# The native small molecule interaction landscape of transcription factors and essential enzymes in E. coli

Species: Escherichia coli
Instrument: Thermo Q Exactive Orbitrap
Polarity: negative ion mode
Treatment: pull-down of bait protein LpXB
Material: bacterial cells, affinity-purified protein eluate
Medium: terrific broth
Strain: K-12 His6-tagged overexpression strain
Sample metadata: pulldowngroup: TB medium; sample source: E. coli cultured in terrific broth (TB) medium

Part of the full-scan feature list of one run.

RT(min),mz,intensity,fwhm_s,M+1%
8.58,108.995,1.8e5,28,-
8.58,327.236,1.7e5,49,-
8.60,791.526,3.4e5,7,47
8.62,168.998,1.2e6,77,-
8.62,169.031,5.4e5,60,-
8.64,332.271,1.1e6,39,14
8.64,403.270,8.4e5,37,22
8.64,339.326,4.8e5,6,-
8.64,226.986,3.7e5,77,-
8.64,389.272,2.7e5,60,-
8.64,333.263,2.1e5,47,-
8.64,467.285,1.9e5,58,-
8.64,387.239,1.4e5,43,-
8.65,691.455,5.0e5,5,-
8.65,152.967,2.7e5,56,-
8.67,717.470,7.6e5,5,-
8.71,405.286,3.4e7,37,26
8.71,331.267,6.0e6,47,-
8.71,479.304,2.4e6,59,33
8.71,403.306,1.7e6,48,29
8.71,407.265,1.7e6,39,32
8.71,465.252,9.7e5,44,-
8.71,167.019,9.2e5,80,-
8.71,477.325,6.9e5,58,-
8.71,483.263,5.4e5,43,-
8.71,154.946,5.4e5,80,-
8.71,231.087,4.0e5,139,-
8.71,465.270,3.3e5,34,-
8.71,507.478,3.2e5,9,-
8.71,481.283,2.9e5,42,-
8.71,433.316,2.9e5,41,-
8.71,419.301,2.7e5,44,-
8.71,437.240,2.3e5,24,-
8.71,467.231,2.3e5,37,-
8.71,330.255,1.9e5,42,-
8.71,470.260,1.6e5,19,-
8.71,463.238,1.5e5,41,-
8.71,265.262,1.5e5,24,-
8.71,355.176,1.4e5,71,-
8.71,401.291,1.4e5,44,-
8.73,464.275,4.2e5,60,-
8.73,321.192,2.9e5,10,-
8.73,432.296,2.8e5,38,-
8.73,447.242,1.7e5,28,-
8.75,367.197,3.2e5,10,-
8.79,449.294,3.6e5,70,-
8.79,466.254,3.1e5,41,-
8.79,763.512,2.7e5,5,-
8.79,395.389,2.6e5,12,-
8.79,478.327,2.1e5,59,-
8.79,409.244,1.6e5,50,-
8.79,392.291,1.5e5,86,-
8.81,789.528,4.0e5,6,-
8.85,719.486,7.5e6,5,40
8.85,745.502,6.6e6,5,49
8.85,717.569,1.4e5,39,-
8.87,697.291,2.5e6,5,42
8.87,681.296,2.2e6,5,-
8.91,175.060,1.9e5,96,-
8.93,443.242,3.2e5,65,-
8.93,433.244,1.8e5,58,-
8.93,484.264,1.8e5,37,-
8.96,481.302,2.5e5,60,-
8.98,453.270,1.2e6,58,-
8.98,375.257,9.1e5,45,21
8.98,461.294,5.3e5,59,36
8.98,759.517,4.5e5,5,-
8.98,501.229,2.7e5,63,-
8.98,793.568,2.7e5,32,-
9.00,733.502,7.9e5,7,40
9.02,568.363,3.4e5,6,56
9.02,581.371,3.1e5,6,-
9.10,773.533,1.4e7,5,48
9.10,747.518,1.2e7,5,45
9.10,721.502,2.0e6,5,41
9.10,1039.688,1.6e5,6,-
9.12,250.144,4.8e5,5,-
9.12,203.092,1.5e5,124,-
9.20,454.272,3.4e5,56,-
9.20,379.268,3.0e5,38,-
9.20,281.248,1.7e5,14,-
9.21,378.276,1.9e6,59,-
9.21,794.571,1.7e5,63,-
9.21,171.084,1.4e5,31,-
9.25,761.533,3.1e5,5,-
9.27,641.090,3.6e5,5,-
9.27,527.322,1.5e5,13,-
9.35,511.257,9.0e5,59,-
9.35,435.260,8.0e5,42,29
9.35,391.288,6.3e5,75,-
9.35,367.243,3.5e5,52,-
9.35,445.240,1.4e5,66,-
9.37,451.548,1.5e5,31,-
9.41,587.254,1.5e5,6,-
9.47,775.549,1.1e6,5,51
9.47,595.387,4.2e5,8,53
9.47,512.259,3.3e5,51,-
9.47,527.322,1.7e5,9,-
9.47,369.240,1.7e5,45,-
9.47,339.290,1.5e5,27,-
9.47,541.338,1.5e5,13,-
9.47,299.026,1.4e5,45,-
9.48,825.107,6.5e5,5,-
9.48,116.933,6.3e5,17,-
9.48,582.379,2.7e5,6,53
9.48,242.176,1.4e5,10,-
9.68,367.357,1.6e5,10,-
9.68,451.552,1.5e5,13,-
9.72,265.265,1.9e5,16,-
9.81,521.258,1.8e5,21,-
9.81,125.899,1.6e5,15,-
9.83,527.322,2.2e5,7,-
9.83,611.309,1.6e5,14,-
